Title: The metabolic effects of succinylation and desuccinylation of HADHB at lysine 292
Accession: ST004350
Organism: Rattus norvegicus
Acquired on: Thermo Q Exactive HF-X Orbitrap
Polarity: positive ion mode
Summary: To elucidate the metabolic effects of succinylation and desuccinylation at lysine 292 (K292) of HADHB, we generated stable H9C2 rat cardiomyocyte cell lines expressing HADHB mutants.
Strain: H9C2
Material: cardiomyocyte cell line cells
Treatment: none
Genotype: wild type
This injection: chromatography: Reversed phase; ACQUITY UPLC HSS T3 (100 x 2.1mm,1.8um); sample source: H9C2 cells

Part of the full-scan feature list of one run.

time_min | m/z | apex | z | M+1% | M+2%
1.22 | 239.1613 | 3.8e6 | - | - | -
1.22 | 350.9862 | 2.0e6 | - | - | -
1.22 | 180.1722 | 2.0e6 | - | - | -
1.23 | 164.9297 | 7.6e6 | - | - | -
1.23 | 137.0459 | 5.4e6 | - | - | -
1.23 | 176.0658 | 5.1e6 | - | - | -
1.23 | 183.1097 | 3.8e6 | - | - | -
1.23 | 472.0005 | 3.0e6 | - | - | -
1.23 | 156.1385 | 2.3e6 | - | - | -
1.23 | 127.0756 | 2.3e6 | - | - | -
1.23 | 299.0602 | 2.1e6 | - | - | -
1.24 | 88.0399 | 3.8e6 | - | - | -
1.24 | 96.0423 | 3.4e6 | - | - | -
1.24 | 429.0401 | 2.0e6 | - | - | -
1.24 | 164.0080 | 1.9e6 | - | - | -
1.24 | 158.9220 | 1.8e6 | - | - | -
1.24 | 419.3162 | 1.1e6 | - | - | -
1.26 | 173.9847 | 3.1e6 | - | - | -
1.26 | 196.9613 | 2.9e6 | - | - | -
1.26 | 253.9503 | 2.7e6 | - | - | -
1.26 | 294.1551 | 2.3e6 | - | - | -
1.26 | 229.0990 | 2.2e6 | - | - | -
1.26 | 200.7657 | 1.8e6 | - | - | -
1.26 | 291.9070 | 1.7e6 | - | - | -
1.26 | 446.1200 | 1.6e6 | - | - | -
1.26 | 168.0655 | 1.4e6 | - | - | -
1.26 | 152.0164 | 1.4e6 | - | - | -
1.26 | 90.5074 | 1.2e6 | - | - | -
1.26 | 195.0998 | 1.1e6 | - | - | -
1.26 | 135.0804 | 1.0e6 | - | - | -
1.26 | 98.0971 | 9.6e5 | - | - | -
1.27 | 196.1307 | 1.8e6 | - | - | -
1.27 | 174.9535 | 1.3e6 | - | - | -
1.28 | 147.1129 | 8.0e6 | - | - | -
1.28 | 108.0811 | 4.6e6 | - | - | -
1.28 | 310.0871 | 2.1e6 | - | - | -
1.28 | 308.5834 | 1.9e6 | - | - | -
1.28 | 317.8545 | 1.3e6 | - | - | -
1.28 | 131.0534 | 1.0e6 | - | - | -
1.29 | 339.1936 | 6.6e6 | 3 | 52 | -
1.29 | 131.1178 | 5.9e6 | - | - | -
1.29 | 104.0710 | 2.1e6 | - | - | -
1.29 | 201.0886 | 1.7e6 | - | - | -
1.29 | 89.1079 | 1.5e6 | - | - | -
1.29 | 239.0902 | 1.4e6 | - | - | -
1.29 | 520.1402 | 1.3e6 | - | - | -
1.29 | 135.0027 | 1.1e6 | - | - | -
1.29 | 429.0886 | 1.0e6 | - | - | -
1.29 | 228.1289 | 9.2e5 | - | - | -
1.29 | 138.0544 | 8.9e5 | - | - | -
1.29 | 593.1571 | 8.2e5 | - | - | -
1.31 | 147.0439 | 4.2e6 | - | - | -
1.31 | 311.6738 | 1.9e6 | - | - | -
1.31 | 283.6657 | 1.2e6 | - | - | -
1.31 | 205.4381 | 1.2e6 | - | - | -
1.31 | 164.1272 | 1.0e6 | - | - | -
1.31 | 245.1371 | 8.7e5 | - | - | -
1.32 | 415.1626 | 4.7e6 | 1 | 16 | -
1.32 | 299.5106 | 4.6e6 | - | - | -
1.32 | 203.1393 | 2.2e6 | - | - | -
1.32 | 238.1478 | 2.1e6 | - | - | -
1.32 | 129.0545 | 1.9e6 | - | - | -
1.32 | 364.1173 | 1.9e6 | - | - | -
1.32 | 348.9903 | 1.5e6 | - | - | -
1.32 | 362.0853 | 1.2e6 | - | - | -
1.32 | 180.9039 | 9.9e5 | - | - | -
1.32 | 208.4537 | 9.3e5 | - | - | -
1.32 | 214.0876 | 9.3e5 | - | - | -
1.32 | 142.9385 | 9.2e5 | - | - | -
1.32 | 169.9773 | 8.0e5 | - | - | -
1.32 | 448.7615 | 7.7e5 | - | - | -
1.33 | 323.0702 | 8.1e6 | 2 | 40 | -
1.33 | 284.0981 | 7.6e6 | - | - | -
1.33 | 248.0322 | 6.3e6 | - | - | -
1.33 | 220.1181 | 4.3e6 | - | - | -
1.33 | 307.1228 | 2.4e6 | - | - | -
1.33 | 318.1499 | 2.1e6 | - | - | -
1.33 | 243.4809 | 2.0e6 | - | - | -
1.33 | 132.0659 | 1.9e6 | - | - | -
1.33 | 306.0803 | 1.5e6 | - | - | -
1.33 | 275.8326 | 1.5e6 | - | - | -
1.33 | 98.0606 | 1.3e6 | - | - | -
1.33 | 645.1292 | 1.3e6 | - | - | -
1.33 | 217.1554 | 1.1e6 | - | - | -
1.33 | 215.9942 | 1.1e6 | - | - | -
1.33 | 166.0731 | 1.0e6 | - | - | -
1.34 | 283.1645 | 4.1e6 | - | - | -
1.34 | 142.0263 | 3.9e6 | - | - | -
1.34 | 189.1118 | 3.2e6 | - | - | -
1.34 | 110.0604 | 3.1e6 | - | - | -
1.34 | 150.0774 | 1.8e6 | - | - | -
1.34 | 214.0247 | 1.5e6 | - | - | -
1.34 | 213.9827 | 1.4e6 | - | - | -
1.34 | 248.1056 | 1.4e6 | - | - | -
1.34 | 100.9888 | 1.3e6 | - | - | -
1.34 | 127.1232 | 1.2e6 | - | - | -
1.34 | 151.0052 | 1.2e6 | - | - | -
1.34 | 183.9747 | 1.1e6 | - | - | -
1.34 | 237.9783 | 1.0e6 | - | - | -
1.34 | 102.5359 | 1.0e6 | - | - | -
1.36 | 208.1124 | 6.5e6 | 1 | 19 | -
1.36 | 288.6788 | 4.8e6 | 2 | 35 | -
1.36 | 266.7932 | 1.7e6 | - | - | -
1.36 | 106.0503 | 1.6e6 | - | - | -
1.36 | 293.0750 | 1.5e6 | - | - | -
1.36 | 305.5028 | 1.3e6 | - | - | -
1.36 | 96.0454 | 1.2e6 | - | - | -
1.36 | 256.2635 | 1.2e6 | - | - | -
1.36 | 198.0975 | 1.1e6 | - | - | -
1.36 | 262.1648 | 1.0e6 | - | - | -
1.36 | 164.0295 | 1.0e6 | - | - | -
1.36 | 253.1181 | 8.7e5 | - | - | -
1.36 | 145.0968 | 8.4e5 | - | - | -
1.37 | 227.1260 | 1.0e7 | - | - | -
1.37 | 300.6769 | 8.2e6 | 2 | 27 | -
1.37 | 189.1235 | 6.7e6 | - | - | -
1.37 | 203.0817 | 4.4e6 | - | - | -
1.37 | 452.2521 | 4.4e6 | - | - | -
1.37 | 172.9566 | 3.6e6 | - | - | -
1.37 | 369.3516 | 2.0e6 | - | - | -
1.37 | 139.0503 | 1.6e6 | - | - | -
1.37 | 314.0918 | 1.5e6 | - | - | -
1.37 | 225.1173 | 1.5e6 | - | - | -
1.37 | 175.0869 | 1.2e6 | - | - | -
1.37 | 140.0341 | 1.2e6 | - | - | -
1.37 | 132.1209 | 1.0e6 | - | - | -
1.37 | 181.1222 | 1.0e6 | - | - | -
1.37 | 109.0765 | 1.0e6 | - | - | -
1.37 | 142.1225 | 9.9e5 | - | - | -
1.37 | 189.0732 | 9.8e5 | - | - | -
1.37 | 183.0632 | 8.1e5 | - | - | -
1.38 | 219.1331 | 3.0e6 | - | - | -
1.38 | 381.2141 | 3.0e6 | - | - | -
1.38 | 201.6390 | 2.1e6 | - | - | -
1.38 | 250.1530 | 2.1e6 | - | - | -
1.38 | 237.6374 | 1.7e6 | - | - | -
1.38 | 137.6101 | 1.5e6 | - | - | -
1.38 | 139.4968 | 1.1e6 | - | - | -
1.38 | 294.1801 | 9.1e5 | - | - | -
1.38 | 294.9782 | 8.2e5 | - | - | -
1.39 | 201.0739 | 7.9e5 | - | - | -
1.39 | 163.1411 | 7.8e5 | - | - | -
1.41 | 285.0824 | 3.7e6 | - | - | -
1.41 | 126.0219 | 3.0e6 | - | - | -
1.41 | 208.0052 | 2.5e6 | - | - | -
1.41 | 128.0709 | 2.4e6 | - | - | -
1.41 | 251.1496 | 1.8e6 | - | - | -
1.41 | 391.2846 | 9.5e5 | - | - | -
1.41 | 340.0633 | 9.3e5 | - | - | -
1.41 | 197.0785 | 9.3e5 | - | - | -
1.42 | 656.2839 | 2.0e6 | - | - | -
1.42 | 90.0918 | 1.9e6 | - | - | -
1.42 | 139.0755 | 1.4e6 | - | - | -
1.42 | 307.0641 | 1.3e6 | - | - | -
1.42 | 144.0238 | 1.0e6 | - | - | -
1.42 | 263.0703 | 9.3e5 | - | - | -
1.43 | 189.0524 | 1.5e6 | - | - | -
1.43 | 610.1865 | 1.4e6 | - | - | -
1.43 | 297.0825 | 7.9e5 | - | - | -
1.44 | 355.0704 | 2.0e6 | - | - | -
1.44 | 359.6948 | 1.1e6 | - | - | -
1.44 | 191.1043 | 8.1e5 | - | - | -
1.46 | 151.0969 | 6.6e6 | - | - | -
1.46 | 286.7910 | 6.5e6 | 3 | 48 | -
1.46 | 168.1233 | 2.4e6 | - | - | -
1.46 | 210.1288 | 1.5e6 | - | - | -
1.46 | 429.6842 | 1.1e6 | - | - | -
1.47 | 186.1180 | 3.1e6 | - | - | -
1.47 | 343.1445 | 1.1e6 | - | - | -
1.48 | 234.9569 | 4.2e6 | - | - | -
1.48 | 389.1311 | 2.7e6 | - | - | -
1.48 | 227.0457 | 1.7e6 | - | - | -
1.48 | 405.0094 | 1.6e6 | - | - | -
1.48 | 230.0815 | 9.0e5 | - | - | -
1.48 | 294.9775 | 8.2e5 | - | - | -
1.48 | 98.9771 | 8.1e5 | - | - | -
1.49 | 113.9638 | 4.4e6 | - | - | -
1.49 | 378.1331 | 3.7e6 | - | - | -
1.49 | 236.9568 | 1.2e6 | - | - | -
1.51 | 290.0853 | 3.3e6 | - | - | -
1.51 | 198.0037 | 2.8e6 | - | - | -
1.51 | 629.9324 | 1.1e6 | - | - | -
1.51 | 167.0556 | 9.7e5 | - | - | -
1.51 | 152.9948 | 8.2e5 | - | - | -
1.51 | 85.0113 | 7.8e5 | - | - | -
1.52 | 161.0187 | 2.2e6 | - | - | -
1.52 | 247.1290 | 1.3e6 | - | - | -
1.52 | 111.5224 | 1.2e6 | - | - | -
1.53 | 116.0531 | 4.2e6 | - | - | -
1.53 | 233.1503 | 1.8e6 | - | - | -
1.53 | 219.1745 | 1.0e6 | - | - | -
1.53 | 119.0354 | 1.0e6 | - | - | -
1.53 | 217.1580 | 8.4e5 | - | - | -
1.54 | 150.0550 | 1.6e6 | - | - | -
1.54 | 122.0604 | 1.1e6 | - | - | -
1.57 | 90.5265 | 7.1e6 | - | - | -
1.57 | 249.1261 | 1.1e6 | - | - | -
1.57 | 167.9982 | 8.0e5 | - | - | -
1.58 | 145.0968 | 9.5e5 | - | - | -
1.58 | 115.9645 | 7.8e5 | - | - | -
1.59 | 186.0344 | 7.3e6 | - | - | -
1.59 | 224.1281 | 3.3e6 | - | - | -
1.59 | 268.9981 | 1.2e6 | - | - | -
1.59 | 262.6392 | 1.0e6 | - | - | -
1.61 | 101.0714 | 1.2e6 | - | - | -
1.61 | 215.4866 | 1.1e6 | - | - | -
1.61 | 158.0812 | 7.8e5 | - | - | -
1.62 | 100.1126 | 2.4e6 | - | - | -
1.63 | 99.0445 | 2.5e6 | - | - | -
1.63 | 262.8080 | 1.8e6 | - | - | -
1.63 | 419.3162 | 1.2e6 | - | - | -
1.63 | 283.1639 | 1.0e6 | - | - | -
1.63 | 232.6548 | 9.5e5 | - | - | -
1.63 | 153.0110 | 8.6e5 | - | - | -
1.63 | 105.0339 | 7.9e5 | - | - | -
1.64 | 620.9342 | 5.0e6 | - | - | -
1.64 | 252.1096 | 5.0e6 | - | - | -
1.64 | 129.0546 | 2.3e6 | - | - | -
1.64 | 119.0900 | 1.8e6 | - | - | -
1.64 | 121.0284 | 1.5e6 | - | - | -
1.64 | 145.1223 | 1.4e6 | - | - | -
1.64 | 100.0398 | 1.2e6 | - | - | -
1.64 | 183.1012 | 1.0e6 | - | - | -
1.64 | 112.0762 | 9.5e5 | - | - | -
1.66 | 161.0813 | 1.1e6 | - | - | -
1.66 | 226.0971 | 1.1e6 | - | - | -
1.67 | 183.0808 | 7.3e6 | - | - | -
1.67 | 199.1689 | 4.0e6 | - | - | -
1.67 | 140.0021 | 2.8e6 | - | - | -
1.67 | 223.0641 | 2.5e6 | - | - | -
1.67 | 258.1637 | 2.5e6 | - | - | -
1.67 | 125.0961 | 2.4e6 | - | - | -
1.67 | 129.1277 | 2.3e6 | - | - | -
1.67 | 519.1373 | 2.2e6 | - | - | -
1.67 | 207.6392 | 2.1e6 | - | - | -
1.67 | 119.0857 | 1.7e6 | - | - | -
1.67 | 280.0273 | 1.6e6 | - | - | -
1.67 | 201.7955 | 1.3e6 | - | - | -
1.67 | 135.1170 | 1.2e6 | - | - | -
1.67 | 89.0795 | 1.2e6 | - | - | -
1.67 | 163.1411 | 1.1e6 | - | - | -
1.67 | 366.6968 | 1.1e6 | - | - | -
1.67 | 111.0921 | 1.1e6 | - | - | -
1.67 | 217.1798 | 1.1e6 | - | - | -
1.67 | 83.0498 | 1.1e6 | - | - | -
1.67 | 161.0962 | 9.6e5 | - | - | -
1.68 | 164.0740 | 5.7e6 | 1 | 18 | -
1.68 | 151.1118 | 3.0e6 | - | - | -
1.68 | 99.0808 | 2.1e6 | - | - | -
1.68 | 318.1891 | 1.2e6 | - | - | -
1.68 | 242.1180 | 1.1e6 | - | - | -
1.68 | 163.1243 | 1.1e6 | - | - | -
1.68 | 317.1152 | 9.2e5 | - | - | -
1.68 | 75.0576 | 8.9e5 | - | - | -
1.69 | 272.1102 | 2.9e6 | - | - | -
1.69 | 94.1039 | 2.2e6 | - | - | -
1.69 | 143.0338 | 2.1e6 | - | - | -
1.69 | 167.1064 | 2.0e6 | - | - | -
1.69 | 288.8275 | 1.7e6 | - | - | -
1.69 | 263.1422 | 1.5e6 | - | - | -
1.69 | 123.0806 | 1.4e6 | - | - | -
1.69 | 96.9224 | 1.4e6 | - | - | -
1.69 | 77.0390 | 1.3e6 | - | - | -
1.69 | 85.0846 | 1.3e6 | - | - | -
1.69 | 177.1638 | 1.2e6 | - | - | -
1.69 | 83.0862 | 8.7e5 | - | - | -
1.71 | 138.0914 | 4.6e6 | - | - | -
1.71 | 119.0735 | 3.6e6 | - | - | -
1.71 | 250.1285 | 2.8e6 | - | - | -
1.71 | 204.0873 | 2.7e6 | - | - | -
1.71 | 144.0657 | 2.4e6 | - | - | -
1.71 | 164.0423 | 2.2e6 | - | - | -
1.71 | 300.5118 | 2.2e6 | 3 | 69 | -
1.71 | 165.5299 | 2.2e6 | - | - | -
1.71 | 166.6456 | 2.1e6 | - | - | -
1.71 | 186.0757 | 2.0e6 | - | - | -
1.71 | 79.0549 | 2.0e6 | - | - | -
1.71 | 529.9815 | 1.7e6 | - | - | -
1.71 | 158.0128 | 1.5e6 | - | - | -
1.71 | 85.0653 | 1.4e6 | - | - | -
1.71 | 611.1827 | 1.3e6 | - | - | -
1.71 | 91.0578 | 1.2e6 | - | - | -
1.71 | 621.9389 | 1.1e6 | - | - | -
1.72 | 121.0649 | 5.0e6 | - | - | -
1.72 | 121.0784 | 3.5e6 | - | - | -
1.72 | 214.9876 | 3.2e6 | - | - | -
1.72 | 134.0270 | 3.2e6 | - | - | -
1.72 | 591.9817 | 3.2e6 | - | - | -
1.72 | 633.7858 | 2.2e6 | 2 | 67 | -
1.72 | 330.0090 | 2.0e6 | - | - | -
1.72 | 138.0550 | 1.6e6 | - | - | -
1.72 | 203.0896 | 1.6e6 | - | - | -
1.72 | 189.1122 | 1.3e6 | - | - | -
1.72 | 135.0808 | 1.2e6 | - | - | -
1.72 | 106.0654 | 1.2e6 | - | - | -
1.72 | 81.0535 | 1.1e6 | - | - | -
1.73 | 144.0805 | 7.2e6 | - | - | -
1.73 | 93.0704 | 5.6e6 | - | - | -
1.73 | 102.0917 | 4.8e6 | - | - | -
1.73 | 102.0471 | 3.8e6 | - | - | -
1.73 | 105.0703 | 2.7e6 | - | - | -
1.73 | 207.1129 | 2.2e6 | - | - | -
1.73 | 88.0222 | 2.1e6 | - | - | -
1.73 | 126.0552 | 2.0e6 | - | - | -
1.73 | 99.5126 | 1.9e6 | - | - | -
1.73 | 190.0863 | 1.9e6 | - | - | -
1.73 | 329.4274 | 1.7e6 | - | - | -
1.73 | 108.0449 | 1.7e6 | - | - | -
1.73 | 226.0241 | 1.6e6 | - | - | -
1.73 | 115.0391 | 1.6e6 | - | - | -
1.73 | 148.0755 | 1.5e6 | - | - | -
1.73 | 127.0869 | 1.5e6 | - | - | -
1.73 | 371.1007 | 1.4e6 | - | - | -
1.73 | 200.0230 | 1.3e6 | - | - | -
1.73 | 102.1115 | 1.1e6 | - | - | -
1.73 | 125.0600 | 1.0e6 | - | - | -
1.73 | 242.1135 | 9.8e5 | - | - | -
1.73 | 139.9823 | 9.3e5 | - | - | -
1.74 | 185.0490 | 5.2e6 | - | - | -
1.74 | 195.0053 | 2.5e6 | - | - | -
1.74 | 209.0925 | 1.5e6 | - | - | -
1.74 | 260.1605 | 1.5e6 | - | - | -
1.74 | 171.1008 | 1.3e6 | - | - | -
1.74 | 88.1127 | 1.0e6 | - | - | -
1.74 | 99.0140 | 8.6e5 | - | - | -
1.76 | 85.0765 | 3.7e6 | - | - | -
1.76 | 438.9003 | 2.3e6 | 3 | 72 | -
1.76 | 85.5909 | 2.2e6 | - | - | -
1.76 | 204.2268 | 2.0e6 | - | - | -
1.76 | 238.1655 | 1.8e6 | - | - | -
1.76 | 235.4867 | 1.7e6 | - | - | -
1.76 | 181.9928 | 1.4e6 | - | - | -
1.76 | 348.0697 | 1.1e6 | - | - | -
1.76 | 142.1226 | 1.0e6 | - | - | -
1.76 | 127.1233 | 1.0e6 | - | - | -
1.76 | 131.9744 | 9.7e5 | - | - | -
1.77 | 122.0967 | 7.4e6 | - | - | -
1.77 | 127.0502 | 6.1e6 | - | - | -
1.77 | 201.4612 | 4.5e6 | 3 | 33 | -
1.77 | 99.5316 | 1.7e6 | - | - | -
1.77 | 301.6885 | 1.6e6 | - | - | -
1.77 | 237.0869 | 1.1e6 | - | - | -
1.77 | 226.0972 | 1.1e6 | - | - | -
1.77 | 102.1197 | 1.0e6 | - | - | -
1.77 | 225.1173 | 9.3e5 | - | - | -
1.78 | 280.1291 | 3.9e6 | - | - | -
1.78 | 225.1494 | 1.2e6 | - | - | -
1.78 | 324.1983 | 1.1e6 | - | - | -
1.78 | 328.1381 | 1.1e6 | - | - | -
1.79 | 344.1989 | 4.8e6 | 3 | 43 | -
1.79 | 259.0926 | 1.6e6 | - | - | -
1.79 | 165.0512 | 1.5e6 | - | - | -
1.79 | 219.1110 | 1.2e6 | - | - | -
1.79 | 130.1421 | 1.2e6 | - | - | -
1.79 | 161.0960 | 7.9e5 | - | - | -
1.81 | 102.6173 | 4.9e6 | - | - | -
1.81 | 508.0046 | 4.9e6 | - | - | -
1.81 | 157.0472 | 1.7e6 | - | - | -
1.81 | 130.4923 | 1.7e6 | - | - | -
1.81 | 222.1122 | 9.0e5 | - | - | -
1.81 | 331.1968 | 8.4e5 | - | - | -
1.82 | 215.0485 | 2.2e6 | - | - | -
1.82 | 277.1495 | 1.9e6 | - | - | -
1.82 | 109.0453 | 1.7e6 | - | - | -
1.82 | 177.1021 | 1.7e6 | - | - | -
1.82 | 515.2907 | 1.2e6 | - | - | -
1.82 | 310.8546 | 1.2e6 | - | - | -
1.82 | 221.0924 | 1.2e6 | - | - | -
1.82 | 455.7716 | 1.1e6 | - | - | -
1.82 | 158.0813 | 8.4e5 | - | - | -
1.82 | 239.6361 | 8.1e5 | - | - | -
1.83 | 343.8653 | 1.0e7 | - | - | -
1.83 | 271.6677 | 8.4e6 | 2 | 29 | -
1.83 | 212.1184 | 4.5e6 | 3 | 36 | -
1.83 | 94.1038 | 2.1e6 | - | - | -
1.83 | 542.3286 | 1.4e6 | - | - | -
1.83 | 497.2568 | 1.2e6 | - | - | -
1.83 | 181.1223 | 9.4e5 | - | - | -
1.83 | 111.5224 | 9.3e5 | - | - | -
1.84 | 104.9928 | 9.8e6 | - | - | -
1.84 | 224.6317 | 3.3e6 | 2 | 41 | -
1.84 | 186.9951 | 2.8e6 | - | - | -
1.84 | 428.7244 | 1.7e6 | - | - | -
1.84 | 529.9814 | 1.2e6 | - | - | -
1.84 | 217.1800 | 1.1e6 | - | - | -
1.84 | 216.6450 | 1.0e6 | - | - | -
1.84 | 279.1323 | 8.4e5 | - | - | -
1.84 | 231.0836 | 7.8e5 | - | - | -
1.84 | 187.1442 | 7.8e5 | - | - | -
1.86 | 304.1830 | 5.8e6 | 3 | 41 | -
1.86 | 180.1173 | 2.0e6 | - | - | -
1.86 | 536.1649 | 1.6e6 | - | - | -
1.86 | 317.6746 | 1.2e6 | - | - | -
1.86 | 348.9904 | 1.1e6 | - | - | -
1.86 | 447.3463 | 9.5e5 | - | - | -
1.86 | 130.1593 | 8.5e5 | - | - | -
1.87 | 329.1999 | 2.1e6 | 2 | 30 | -
1.87 | 365.7076 | 1.2e6 | - | - | -
1.87 | 359.2111 | 1.1e6 | - | - | -
1.87 | 144.0238 | 1.1e6 | - | - | -
